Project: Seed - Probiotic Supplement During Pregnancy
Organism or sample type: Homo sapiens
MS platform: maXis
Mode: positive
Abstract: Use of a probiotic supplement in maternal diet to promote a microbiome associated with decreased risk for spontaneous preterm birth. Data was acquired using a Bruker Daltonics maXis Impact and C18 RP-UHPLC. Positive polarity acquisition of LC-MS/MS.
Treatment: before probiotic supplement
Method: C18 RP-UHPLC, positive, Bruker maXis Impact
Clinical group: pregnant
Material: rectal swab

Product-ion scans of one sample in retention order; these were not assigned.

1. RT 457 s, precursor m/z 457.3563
{"peaks": [[121.100,7],[135.116,8],[161.132,7],[187.145,8],[189.165,8],[193.162,9],[215.144,7],[403.342,10],[421.348,30],[422.350,17],[437.344,17],[439.357,13],[455.353,100],[457.354,62]]}

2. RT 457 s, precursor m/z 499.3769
{"peaks": [[441.221,10],[442.235,5],[496.263,7],[497.278,40],[497.358,31],[499.380,100]]}

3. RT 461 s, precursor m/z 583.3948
{"peaks": [[135.116,3],[177.127,2],[523.338,2],[581.398,3],[583.395,100]]}

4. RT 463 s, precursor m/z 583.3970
{"peaks": [[117.090,2],[177.130,2],[581.399,3],[583.396,100]]}

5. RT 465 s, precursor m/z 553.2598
{"peaks": [[419.184,7],[516.345,4],[550.392,5],[550.627,11],[551.378,4],[551.630,4],[553.257,100]]}

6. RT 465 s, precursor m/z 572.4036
{"peaks": [[117.090,5],[389.257,7],[447.285,5],[569.404,100],[570.406,42]]}

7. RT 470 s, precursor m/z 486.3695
{"peaks": [[443.315,6],[467.359,5],[483.383,29],[484.387,15],[486.363,100]]}

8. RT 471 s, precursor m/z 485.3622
{"peaks": [[443.320,2],[483.383,18],[485.361,100]]}

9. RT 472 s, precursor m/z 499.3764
{"peaks": [[215.126,5],[381.274,18],[382.280,9],[423.295,7],[439.319,5],[497.367,38],[499.377,100]]}

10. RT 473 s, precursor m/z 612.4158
{"peaks": [[125.132,4],[609.350,29],[610.350,16],[612.414,100]]}

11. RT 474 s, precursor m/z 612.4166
{"peaks": [[260.956,3],[283.262,6],[295.228,3],[609.343,28],[609.426,4],[609.889,3],[610.346,16],[610.412,4],[612.415,100]]}

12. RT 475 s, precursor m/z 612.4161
{"peaks": [[209.056,2],[255.153,2],[283.263,4],[609.339,31],[609.485,2],[610.342,15],[612.417,100]]}

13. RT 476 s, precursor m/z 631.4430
{"peaks": [[321.324,6],[628.412,18],[628.621,11],[628.911,13],[629.402,5],[629.466,9],[629.614,9],[631.444,100]]}

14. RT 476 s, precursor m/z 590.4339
{"peaks": [[80.946,2],[401.294,3],[587.416,100],[587.566,2],[588.419,45],[590.430,3]]}

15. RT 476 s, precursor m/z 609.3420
{"peaks": [[606.401,6],[606.902,5],[607.327,29],[607.413,5],[609.345,100]]}

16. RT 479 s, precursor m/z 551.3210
{"peaks": [[295.201,1],[393.195,1],[421.185,2],[449.249,11],[450.257,2],[451.263,5],[452.271,2],[477.247,10],[478.249,3],[493.241,1],[495.255,3],[519.309,2],[549.304,3],[551.320,100]]}

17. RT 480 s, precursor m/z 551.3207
{"peaks": [[421.183,4],[449.251,11],[450.253,3],[451.271,4],[452.266,2],[477.251,14],[478.257,3],[495.262,3],[519.306,7],[549.307,3],[551.322,100]]}

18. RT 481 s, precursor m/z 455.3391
{"peaks": [[121.100,3],[135.116,3],[223.058,5],[245.235,3],[437.347,6],[453.331,6],[455.338,100]]}

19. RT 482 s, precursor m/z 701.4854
{"peaks": [[699.441,3],[699.483,3],[701.484,100]]}

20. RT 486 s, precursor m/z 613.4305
{"peaks": [[327.228,3],[328.227,3],[610.346,12],[611.348,4],[611.409,33],[611.912,12],[613.432,100]]}

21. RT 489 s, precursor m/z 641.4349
{"peaks": [[305.154,2],[641.436,100]]}

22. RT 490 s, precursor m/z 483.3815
{"peaks": [[481.359,46],[483.382,100]]}

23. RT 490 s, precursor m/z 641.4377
{"peaks": [[171.098,1],[305.156,3],[373.235,2],[639.436,2],[641.436,100]]}

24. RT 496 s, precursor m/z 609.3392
{"peaks": [[497.201,5],[553.271,6],[606.472,5],[607.328,35],[609.339,100]]}

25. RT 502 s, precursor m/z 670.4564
{"peaks": [[337.111,3],[667.439,3],[667.498,3],[668.431,3],[670.458,100]]}

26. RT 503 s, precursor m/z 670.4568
{"peaks": [[387.245,2],[667.383,2],[667.448,2],[670.458,100]]}

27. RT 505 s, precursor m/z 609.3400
{"peaks": [[607.327,15],[609.339,100]]}

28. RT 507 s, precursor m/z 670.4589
{"peaks": [[407.206,2],[408.207,1],[667.419,1],[667.491,1],[670.458,100]]}

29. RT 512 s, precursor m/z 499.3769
{"peaks": [[413.280,2],[459.323,63],[460.330,21],[461.334,3],[499.378,100]]}

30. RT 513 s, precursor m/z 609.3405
{"peaks": [[607.327,44],[609.343,100]]}
